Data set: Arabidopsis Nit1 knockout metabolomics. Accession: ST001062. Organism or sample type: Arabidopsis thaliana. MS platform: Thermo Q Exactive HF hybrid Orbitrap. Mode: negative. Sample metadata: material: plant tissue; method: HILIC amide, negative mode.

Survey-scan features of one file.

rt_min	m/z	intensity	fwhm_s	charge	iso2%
2.36	283.0243	5.6e5	4	-	-
2.36	242.8994	5.3e5	3	-	-
2.36	134.8936	2.6e5	6	-	-
2.37	200.0195	1.5e6	4	-	-
2.37	293.1666	9.7e5	1	-	-
2.37	446.1670	8.4e5	2	-	-
2.37	115.9195	6.9e5	3	-	-
2.37	254.0155	6.6e5	2	-	-
2.37	367.0783	5.7e5	3	-	-
2.39	577.1676	5.4e5	3	-	-
2.41	444.0783	4.3e5	5	-	-
2.41	247.8923	2.2e5	17	-	-
2.46	61.3955	1.3e6	4	-	-
2.46	144.9224	2.7e5	3	-	-
2.46	480.1362	1.3e6	4	1	-
2.46	444.0786	7.6e5	2	-	-
2.46	175.0241	5.8e5	7	-	-
2.47	367.0782	8.3e5	2	-	-
2.47	268.0612	2.3e5	3	-	-
2.48	265.9121	1.2e6	6	-	-
2.48	236.0046	6.1e5	5	-	-
2.48	61.5790	5.4e5	5	-	-
2.48	247.8923	4.9e5	15	-	-
2.49	432.1880	5.6e5	4	-	-
2.50	461.0878	2.1e6	5	-	-
2.50	62.3989	5.5e5	11	-	-
2.51	382.0894	7.2e5	4	-	-
2.51	164.9371	2.6e5	3	-	-
2.51	191.0192	2.6e5	4	-	-
2.51	60.4745	2.2e5	7	-	-
2.52	241.9109	2.4e6	3	-	-
2.52	62.5874	1.7e6	7	-	-
2.52	182.0451	8.2e5	3	-	-
2.52	462.0905	6.9e5	2	-	-
2.52	353.1608	6.4e5	3	-	-
2.53	431.0768	2.6e6	3	1	-
2.53	286.8967	8.7e5	5	-	-
2.53	254.0154	7.4e5	6	-	-
2.53	62.3875	2.6e5	5	-	-
2.57	242.8993	5.3e5	6	-	-
2.58	269.9066	2.5e6	8	-	-
2.58	195.0517	1.2e6	6	-	-
2.58	173.0085	9.1e5	3	-	-
2.58	100.9324	6.5e5	3	-	-
2.59	387.0871	1.5e6	6	-	-
2.59	116.9273	6.5e5	4	-	-
2.60	248.8936	6.3e5	4	-	-
2.62	353.1610	5.4e5	2	-	-
2.62	60.4745	2.4e5	13	-	-
2.62	335.0735	4.9e5	3	-	-
2.63	420.1517	2.9e5	8	-	-
2.65	446.1672	8.5e5	5	-	-
2.65	283.0243	7.1e5	5	-	-
2.65	269.9431	5.5e5	4	-	-
2.65	432.1878	2.6e5	5	-	-
2.66	303.8870	1.0e6	3	-	-
2.66	282.9022	8.7e5	3	-	-
2.66	110.9745	7.0e5	3	-	-
2.67	61.3950	1.9e6	15	-	-
2.67	197.9057	5.3e5	3	-	-
2.68	116.9274	7.6e5	3	-	-
2.68	335.0734	6.3e5	5	-	-
2.71	193.9101	3.3e5	11	-	-
2.71	231.9433	2.9e5	9	-	-
2.75	115.9195	7.2e5	2	-	-
2.75	162.9128	6.8e5	4	-	-
2.76	188.9033	1.3e6	2	-	-
2.76	62.3989	4.8e5	8	-	-
2.76	286.8967	3.5e5	7	-	-
2.78	62.3875	3.2e5	4	-	-
2.80	188.9033	1.5e6	3	-	-
2.80	197.9058	5.3e5	6	-	-
2.81	324.0573	6.4e5	6	-	-
2.83	247.8922	6.1e5	2	-	-
2.83	175.0240	2.2e6	6	-	-
2.83	240.9020	2.0e6	6	-	-
2.83	239.9035	1.8e6	35	-	-
2.83	265.9121	1.3e6	4	-	-
2.83	250.8915	2.2e5	3	-	-
2.85	182.0451	6.3e5	4	-	-
2.85	60.4745	2.8e5	3	-	-
2.86	242.8996	3.3e5	4	-	-
2.87	385.1142	2.4e6	7	1	-
2.87	345.0467	1.1e6	7	-	-
2.87	112.0273	1.1e6	4	-	-
2.87	408.0424	9.4e5	7	-	-
2.87	415.0819	7.5e5	2	-	-
2.87	413.0858	6.9e5	6	-	-
2.88	442.0929	1.1e6	2	-	-
2.88	112.0296	6.9e5	8	-	-
2.88	62.3990	6.0e5	5	-	-
2.94	149.9122	7.9e5	3	-	-
2.95	241.9107	3.5e6	4	-	-
2.95	269.9066	1.8e6	4	-	-
2.95	582.1838	1.8e6	5	1	-
2.95	110.9746	6.7e5	5	-	-
2.96	357.1559	1.7e6	4	-	-
2.96	200.0195	9.0e5	3	-	-
2.96	188.9033	7.5e5	4	-	-
2.96	287.0409	6.6e5	3	-	-
2.96	245.0304	3.3e5	6	-	-
2.96	164.9371	3.0e5	3	-	-
2.96	115.9196	5.7e5	3	-	-
2.96	62.3875	3.5e5	14	-	-
2.97	61.5902	3.1e5	3	-	-
2.98	124.9829	2.2e6	41	-	-
2.98	335.0735	7.1e5	3	-	-
2.98	248.8935	2.7e5	4	-	-
3.04	449.1863	3.1e6	7	-	-
3.04	403.0854	3.1e6	7	1	-
3.07	265.9122	1.0e6	6	-	-
3.07	254.0153	7.5e5	3	-	-
3.07	431.0770	2.8e5	3	-	-
3.07	200.0196	7.1e5	2	-	-
3.07	162.9129	3.6e5	5	-	-
3.07	286.8967	3.6e5	5	-	-
3.08	237.1401	2.9e6	3	-	-
3.08	62.5877	2.0e6	4	-	-
3.09	229.0807	7.0e5	3	-	-
3.09	100.9324	6.0e5	3	-	-
3.10	560.2756	1.5e6	3	-	-
3.10	269.9066	2.1e6	4	-	-
3.13	240.0360	3.6e6	9	-	-
3.13	61.3953	2.1e6	15	-	-
3.16	91.0024	3.2e5	9	-	-
3.17	308.0265	3.4e5	4	-	-
3.19	213.9162	2.7e6	3	-	-
3.19	61.3948	2.2e6	3	-	-
3.19	103.9190	1.8e6	3	-	-
3.19	254.0155	1.3e6	3	-	-
3.19	282.9024	1.2e6	3	-	-
3.19	188.9033	1.0e6	3	-	-
3.19	116.9274	7.3e5	3	-	-
3.19	173.0083	3.8e5	6	-	-
3.20	240.9019	2.8e6	3	-	-
3.20	269.9067	2.2e6	2	-	-
3.20	303.8870	1.7e6	4	-	-
3.20	186.9052	1.7e6	3	-	-
3.20	175.0240	1.5e6	2	-	-
3.20	149.9122	1.0e6	3	-	-
3.20	247.8924	8.1e5	4	-	-
3.20	193.9102	7.1e5	3	-	-
3.20	115.0025	2.5e5	3	-	-
3.25	128.0342	3.1e6	16	-	-
3.25	197.9058	8.9e5	2	-	-
3.26	124.9829	2.9e6	27	-	-
3.26	403.0853	9.9e5	2	-	-
3.26	62.3876	5.1e5	13	-	-
3.27	115.9196	3.4e5	6	-	-
3.29	61.3951	2.3e6	8	-	-
3.29	62.5874	2.3e6	11	-	-
3.29	254.0154	1.2e6	6	-	-
3.29	212.0044	1.0e6	3	-	-
3.29	61.5791	8.1e5	5	-	-
3.31	61.5901	5.7e5	6	-	-
3.32	218.1030	2.2e6	5	-	-
3.33	211.0244	2.6e6	5	-	-
3.35	175.0241	1.4e6	7	-	-
3.36	408.0423	7.0e5	3	-	-
3.36	91.0025	2.5e5	4	-	-
3.38	61.3954	2.3e6	5	-	-
3.39	63.9922	4.2e5	8	-	-
3.39	385.1141	4.1e5	5	-	-
3.39	112.0277	2.9e5	5	-	-
3.40	345.0463	7.7e5	3	-	-
3.40	388.0892	2.9e5	4	-	-
3.44	188.9034	3.4e5	4	-	-
3.44	193.9100	3.9e5	9	-	-
3.46	403.0853	2.4e6	4	-	-
3.46	240.9019	2.3e6	6	-	-
3.46	269.9067	1.6e6	3	-	-
3.46	103.9190	1.5e6	6	-	-
3.46	239.9035	1.5e6	5	-	-
3.46	186.9051	1.2e6	3	-	-
3.46	265.9121	1.0e6	2	-	-
3.46	197.9059	9.5e5	4	-	-
3.47	263.0159	1.2e6	2	-	-
3.47	116.9274	8.8e5	4	-	-
3.47	199.9014	2.6e5	5	-	-
3.49	339.1087	3.2e5	2	-	-
3.49	242.8993	3.2e5	2	-	-
3.50	164.9371	3.4e5	4	-	-
3.51	62.5874	2.5e6	23	-	-
3.53	582.1833	6.0e5	7	-	-
3.53	61.5903	3.7e5	5	-	-
3.54	61.3953	2.4e6	6	-	-
3.55	282.9024	1.4e6	3	-	-
3.55	186.9052	1.2e6	4	-	-
3.55	162.9129	6.8e5	8	-	-
3.55	193.9102	3.9e5	3	-	-
3.55	339.1089	3.2e5	5	-	-
3.55	242.8995	3.3e5	5	-	-
3.57	175.0241	3.6e5	3	-	-
3.58	385.0892	9.8e5	6	-	-
3.61	247.9475	3.9e6	84	-	-
3.61	124.9829	3.8e6	18	-	-
3.61	303.8870	2.8e6	15	-	-
3.61	269.9066	1.5e6	5	-	-
3.61	412.1827	9.0e5	7	-	-
3.61	276.8677	6.2e5	6	-	-
3.61	199.9014	2.9e5	5	-	-
3.63	257.8939	3.2e5	3	-	-
3.66	265.9122	1.2e6	6	-	-
3.66	282.0105	8.5e5	4	-	-
3.66	263.8918	4.0e5	5	-	-
3.68	61.3954	2.3e6	4	-	-
3.68	62.3874	3.7e5	4	-	-
3.69	133.0132	2.8e5	3	-	-
3.69	103.9190	2.1e6	2	-	-
3.69	282.9022	9.6e5	2	-	-
3.73	241.9107	3.8e6	3	-	-
3.73	240.9019	2.3e6	5	-	-
3.73	197.9058	1.5e6	3	-	-
3.73	369.9223	1.0e6	2	-	-
3.73	62.3988	8.4e5	5	-	-
3.73	335.0734	7.2e5	2	-	-
3.73	62.5875	2.5e6	4	-	-
3.73	61.3950	2.4e6	3	-	-
3.73	116.9273	1.2e6	4	-	-
3.73	164.9372	8.3e5	4	-	-
3.74	205.9137	2.1e6	3	-	-
3.74	186.9052	1.4e6	3	-	-
3.74	248.9326	1.1e6	2	-	-
3.74	115.9195	7.9e5	3	-	-
3.74	165.9072	7.6e5	3	-	-
3.75	62.9911	3.4e6	79	-	-
3.75	182.0451	2.0e6	3	-	-
3.75	211.9005	1.2e6	3	-	-
3.75	280.0463	1.1e6	2	-	-
3.75	269.9066	1.5e6	4	-	-
3.76	309.1014	3.0e6	1	-	-
3.76	263.9999	1.0e6	4	-	-
3.76	214.0355	9.1e5	1	-	-
3.76	247.8923	6.4e5	5	-	-
3.76	62.3992	5.7e5	4	-	-
3.76	274.0211	3.0e5	2	-	-
3.77	741.4725	3.0e6	2	1	-
3.77	743.4878	1.8e6	2	-	-
3.77	300.0214	8.4e5	6	-	-
3.77	237.0437	6.7e5	2	-	-
3.77	237.0229	6.2e5	2	-	-
3.77	745.5010	5.8e5	2	-	-
3.77	201.0035	4.9e5	9	-	-
3.77	114.0185	2.0e6	3	-	-
3.77	263.0158	1.5e6	7	-	-
3.77	91.0024	1.5e6	2	-	-
3.77	100.9324	1.4e6	2	-	-
3.77	201.0148	7.5e5	3	-	-
3.77	133.0131	5.2e5	6	-	-
3.77	245.9028	3.4e5	2	-	-
3.77	155.8732	3.2e5	10	-	-
3.77	182.9259	2.8e5	3	-	-
3.77	265.9274	2.8e5	3	-	-
3.78	254.9477	7.8e5	6	-	-
3.78	88.0028	2.7e5	11	-	-
3.79	248.9218	4.9e5	12	-	-
3.79	105.0181	4.6e5	12	-	-
3.79	224.8267	4.5e5	11	-	-
3.79	133.0656	3.4e5	11	-	-
3.79	132.0291	2.6e5	6	-	-
3.79	268.9637	2.4e5	3	-	-
3.80	214.8796	2.3e6	20	-	-
3.80	115.0025	2.1e6	6	1	-
3.80	448.1827	1.7e6	9	-	-
3.80	100.9324	1.6e6	3	-	-
3.80	134.8936	8.8e5	5	-	-
3.80	231.9315	5.8e5	26	-	-
3.80	222.8296	5.3e5	9	-	-
3.80	338.0368	4.0e5	6	-	-
3.80	516.1516	3.7e5	7	-	-
3.80	464.1776	3.3e5	4	-	-
3.80	243.9680	3.1e5	7	-	-
3.80	154.9976	3.0e5	12	-	-
3.80	136.8906	2.7e5	6	-	-
3.80	159.0290	2.3e5	5	-	-
3.80	125.8720	2.3e5	8	-	-
3.80	161.0447	2.3e5	25	-	-
3.80	129.0182	2.1e6	8	-	-
3.80	91.0024	1.7e6	2	-	-
3.80	216.8765	6.9e5	9	-	-
3.80	144.9224	5.0e5	12	-	-
3.80	301.0316	4.3e5	23	-	-
3.80	116.9274	3.7e5	10	-	-
3.80	344.0988	3.5e5	6	-	-
3.80	385.1142	3.5e5	11	-	-
3.80	209.0663	3.1e5	25	-	-
3.80	168.8862	3.0e5	12	-	-
3.80	226.8657	2.6e5	20	-	-
3.80	223.0609	2.4e5	11	-	-
3.81	90.0265	3.4e5	20	-	-
3.82	132.8667	7.4e5	4	-	-
3.84	128.0091	9.4e5	6	-	-
3.84	145.0132	4.1e5	6	-	-
3.85	100.9324	1.6e6	5	-	-
3.85	99.0075	1.1e6	3	-	-
3.85	431.1925	6.6e5	10	1	-
3.85	469.1338	6.1e5	11	-	-
3.85	152.0343	4.9e5	11	-	-
3.85	224.8686	4.2e5	11	-	-
3.85	309.1194	3.4e5	10	1	-
3.86	73.0281	3.6e5	2	-	-
3.87	114.0185	1.3e6	14	-	-
3.88	163.0603	2.9e5	12	-	-
3.89	197.8074	3.6e6	22	1	48
3.89	195.8103	2.9e6	22	1	-
3.89	468.1303	2.4e6	11	-	-
3.89	115.0025	1.3e6	3	-	-
3.89	498.1412	9.1e5	11	1	9
3.89	122.0236	7.8e5	6	-	-
3.89	161.0810	7.4e5	23	1	-
3.89	136.8906	2.4e5	5	-	-
3.89	395.1924	2.2e5	9	-	-
3.90	99.0075	2.3e6	3	-	-
3.90	128.0089	2.5e5	3	-	-
3.91	132.8669	9.4e5	3	-	-
3.91	201.8016	3.4e5	22	-	-
3.92	100.9324	1.3e6	3	-	-
3.93	87.0075	3.3e6	2	-	-
3.93	115.0026	1.2e6	8	-	-
3.93	117.0220	1.3e6	6	-	-
3.93	117.0122	7.1e5	5	-	-
3.93	61.9782	6.9e5	6	-	-
3.93	404.0693	3.0e5	13	-	-
3.93	153.8676	2.7e5	16	-	-
3.94	91.0024	1.9e6	6	-	-
3.94	149.0446	4.0e5	17	-	-
3.94	258.0428	2.2e5	5	-	-
3.95	87.0075	3.2e6	3	-	-
3.95	132.8667	9.4e5	4	-	-
3.95	175.0604	8.2e5	33	-	-
3.95	216.9441	6.2e5	6	-	-
3.95	200.0195	6.1e5	26	-	-
3.95	202.0175	4.2e5	12	-	-
3.95	74.0315	3.6e5	5	-	-
3.96	217.9705	3.3e5	8	-	-
3.96	116.6708	2.6e5	4	3	-
3.96	117.3664	2.6e5	2	-	-
3.97	241.8841	2.8e5	9	-	-
3.98	100.9324	1.0e6	6	-	-
3.98	277.8610	8.8e5	9	-	-
3.98	279.8580	8.1e5	9	-	-
3.98	201.9964	4.6e5	7	-	-
3.98	240.0360	4.5e5	7	-	-
3.98	257.0280	4.4e5	4	-	-
3.98	377.1092	3.4e5	9	-	-
3.98	213.0168	2.8e5	7	-	-
3.98	281.8551	2.5e5	8	-	-
3.98	113.0233	2.2e5	10	-	-
3.99	309.0466	8.8e5	9	1	-
3.99	273.0021	4.9e5	6	-	-
3.99	243.0639	2.9e5	9	-	-
3.99	235.9184	2.3e5	8	-	-
3.99	146.9649	1.5e6	7	-	-
3.99	189.0762	3.7e5	6	-	-
3.99	179.0377	2.7e5	16	-	-
4.00	189.8574	9.5e5	26	-	-
4.01	117.0419	8.0e5	1	-	-
4.03	167.0454	4.4e5	8	-	-
4.03	118.0217	2.9e6	2	-	-
4.05	99.0076	2.2e6	4	-	-
4.05	181.0711	3.7e5	5	-	-
4.06	187.8604	1.6e6	24	-	-
4.06	350.0368	1.1e6	9	-	-
4.06	132.8668	9.4e5	4	-	-
4.06	364.0889	7.9e5	15	1	-
4.06	387.1301	6.6e5	8	-	-
4.06	322.0934	5.3e5	7	1	-
4.06	388.0525	4.7e5	8	-	-
4.06	237.0437	4.6e5	6	-	-
4.06	186.1129	4.1e5	13	-	-
4.06	337.0698	3.5e5	8	-	-
4.06	385.0894	3.0e5	6	-	-
4.07	73.0282	1.9e6	5	-	-
4.09	190.9279	2.8e5	14	-	-
4.11	147.0653	2.9e6	28	1	-
4.11	347.0986	2.6e6	8	1	-
4.11	177.0397	9.8e5	12	1	-
4.11	111.0076	9.0e5	7	-	-
4.11	387.1665	2.6e5	9	-	-
4.13	71.0125	7.6e5	22	-	-
4.14	85.0282	7.8e5	4	-	-
4.14	146.9376	2.3e5	11	-	-
4.14	195.0328	4.8e5	9	-	-
4.16	112.9869	2.8e6	4	-	-
4.17	162.8382	7.0e5	17	-	-
4.17	345.1192	5.5e5	6	1	-
4.18	253.0388	2.1e6	5	-	-
4.18	160.8411	9.1e5	10	-	-
4.18	315.8846	5.6e5	5	-	-
4.19	101.0232	2.0e6	3	-	-
4.19	132.8667	1.4e6	8	-	-
4.19	243.0509	1.3e6	11	-	-
4.19	124.9868	9.3e5	2	-	-
4.19	134.8639	8.9e5	30	-	-
4.19	353.8585	6.5e5	5	-	-
4.19	351.8614	6.3e5	5	-	-
4.19	323.0177	5.3e5	5	-	-
4.19	169.0135	2.6e5	11	-	-
4.19	300.0169	2.6e5	3	-	-
4.20	140.9851	6.5e5	3	-	-
